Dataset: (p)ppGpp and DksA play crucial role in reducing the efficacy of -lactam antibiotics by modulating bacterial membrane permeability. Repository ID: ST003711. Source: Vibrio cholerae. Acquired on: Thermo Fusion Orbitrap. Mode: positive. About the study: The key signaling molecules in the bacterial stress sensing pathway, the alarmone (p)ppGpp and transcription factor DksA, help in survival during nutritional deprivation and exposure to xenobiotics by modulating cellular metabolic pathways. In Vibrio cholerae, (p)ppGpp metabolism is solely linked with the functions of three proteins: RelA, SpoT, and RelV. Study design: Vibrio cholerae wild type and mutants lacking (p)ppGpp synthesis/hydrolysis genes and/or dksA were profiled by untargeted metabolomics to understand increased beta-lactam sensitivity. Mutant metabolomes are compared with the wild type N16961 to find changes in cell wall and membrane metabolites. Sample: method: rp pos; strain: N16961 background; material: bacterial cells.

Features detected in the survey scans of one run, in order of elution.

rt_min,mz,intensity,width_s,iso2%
0.96,153.0339,6.5e3,39,-
0.96,179.1067,6.4e3,7,-
0.96,270.9527,5.9e3,7,-
0.96,384.9674,5.8e3,37,-
0.96,430.0884,5.8e3,12,-
0.96,512.9720,5.2e3,7,-
0.96,201.1122,4.6e3,25,-
0.99,293.0084,2.7e4,7,-
0.99,321.9619,2.0e4,7,-
0.99,204.9923,1.9e4,9,-
0.99,141.0910,1.6e4,34,-
0.99,203.0037,1.5e4,9,-
0.99,291.0198,1.4e4,7,-
0.99,322.9697,1.1e4,7,-
0.99,224.9248,7.5e3,9,-
0.99,282.2792,7.3e3,175,-
0.99,193.1219,6.7e3,14,-
0.99,227.1642,6.3e3,41,-
0.99,181.0711,5.6e3,28,-
0.99,257.2112,4.3e3,7,-
0.99,334.9965,4.2e3,7,-
1.02,347.0252,1.8e4,11,-
1.02,125.0383,1.7e4,34,-
1.02,165.0067,7.7e3,7,-
1.02,243.2320,6.0e3,16,-
1.02,229.1799,5.7e3,117,-
1.02,520.1390,5.6e3,12,-
1.05,157.0352,3.8e4,7,-
1.05,162.9737,2.7e4,9,-
1.05,179.0171,2.3e4,7,-
1.05,219.0976,2.3e4,9,-
1.05,102.9991,1.5e4,9,-
1.05,178.9460,1.5e4,9,-
1.05,194.9903,1.0e4,7,-
1.05,180.9842,1.0e4,7,-
1.05,281.2476,7.7e3,321,-
1.05,272.2302,4.7e3,44,-
1.08,484.2017,1.4e4,7,-
1.08,237.0793,1.3e4,46,-
1.08,317.2122,7.0e3,7,-
